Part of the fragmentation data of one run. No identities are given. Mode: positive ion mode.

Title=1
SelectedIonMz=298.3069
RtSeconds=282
m/z,intensity
108.0809,5
126.1294,4
159.1583,4
161.0970,6
161.1359,4
183.1727,5
197.0134,4
197.1904,4
215.2257,4
250.2523,12
262.2521,5
263.2399,14
278.2464,8
279.1910,8
280.2629,100
281.2668,31
282.2717,6
292.1423,4

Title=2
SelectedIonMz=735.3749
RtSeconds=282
m/z,intensity
97.0685,32
103.0560,29
127.0712,29
146.1037,33
173.0772,53
179.0683,32
185.0963,29
210.1343,29
220.0682,33
247.1396,29
280.2610,49
288.2892,100
316.2824,60
342.2204,35
385.2111,31
391.2045,33
421.2166,29
691.3124,80

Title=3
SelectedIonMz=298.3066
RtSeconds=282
m/z,intensity
106.0689,3
107.0864,6
109.1013,4
134.0976,4
139.1167,3
142.1355,3
161.1333,5
196.1464,3
238.2472,4
241.0592,4
248.2343,5
250.2527,11
251.2538,3
257.2498,6
268.2640,6
280.2642,100
281.2657,21
282.2735,3

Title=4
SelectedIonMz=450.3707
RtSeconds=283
m/z,intensity
105.0696,9
107.0832,6
119.0843,5
121.1011,6
147.1180,6
149.1324,8
159.1171,6
161.1320,7
199.1427,5
201.1625,7
239.1785,5
339.2684,8
413.2559,5
414.2997,100
415.3023,29
416.3049,7
432.3119,25
433.3152,7

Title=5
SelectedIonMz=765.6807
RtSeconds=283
m/z,intensity
117.0697,6
123.1163,4
165.0918,6
199.1119,4
250.2502,7
260.2368,8
262.2524,7
271.1354,4
278.2464,10
280.2643,21
281.2646,10
298.2743,12
316.2841,100
317.2864,27
318.2847,6
344.1577,4
471.2853,5
530.3452,5

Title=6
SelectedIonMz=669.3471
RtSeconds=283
m/z,intensity
100.0806,34
117.0726,32
129.0668,38
131.0849,39
163.0714,37
169.0981,33
179.0868,32
227.1434,44
228.1816,32
248.2551,32
280.2700,45
289.2582,35
298.2664,48
316.2867,100
352.2079,35
470.2845,39
548.5211,35
666.3401,43

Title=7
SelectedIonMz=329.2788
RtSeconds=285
m/z,intensity
101.0695,5
105.0325,12
110.9751,5
125.1176,6
129.0654,9
130.0491,32
130.0670,5
131.0530,6
149.0587,100
184.1481,6
200.2000,8
219.1342,6
251.2022,5
261.1156,7
277.2259,7
288.1528,6
310.2307,7
313.3235,6

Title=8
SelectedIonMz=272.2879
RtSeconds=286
m/z,intensity
100.0742,8
135.1149,3
183.1765,4
224.2375,12
225.2389,4
236.2341,8
237.2392,3
254.2469,100
255.2522,26

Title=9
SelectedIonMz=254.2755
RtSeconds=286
m/z,intensity
105.0325,91
123.1154,24
136.1175,26
146.0533,28
147.1197,27
159.0856,30
163.0733,100
168.0350,34
191.9562,24
195.1704,38
197.0860,24
199.0587,26
205.0356,24
224.2376,97
225.2377,24
227.2457,24
235.1293,27
236.2375,69

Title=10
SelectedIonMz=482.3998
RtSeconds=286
m/z,intensity
133.0977,62
139.1074,62
147.1197,97
165.0894,68
189.1267,65
196.1214,62
215.0187,95
221.1609,68
227.1048,70
241.0871,62
254.2460,100
324.1421,65
333.8025,62
368.2101,73
384.2206,70
416.2410,65
479.2530,65
480.2365,86

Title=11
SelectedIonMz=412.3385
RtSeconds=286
m/z,intensity
97.1018,88
109.0982,69
109.1501,78
117.0009,72
119.0841,84
121.0990,75
123.1172,75
131.0668,72
133.0972,72
154.0974,88
201.1637,75
279.1624,75
283.1997,75
319.1253,78
321.1672,78
377.2275,97
410.2862,88
410.3278,100

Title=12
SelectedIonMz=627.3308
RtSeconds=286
m/z,intensity
99.0431,52
141.0889,46
146.0941,46
165.0945,46
232.9941,48
237.0815,48
245.1335,46
250.1383,48
254.2503,54
259.1628,48
331.2031,48
344.1357,54
399.2439,52
413.2650,48
443.9160,52
446.0172,62
473.7359,54
625.2511,100

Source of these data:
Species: Homo sapiens
MS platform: maXis
Material: skin swab
Dataset: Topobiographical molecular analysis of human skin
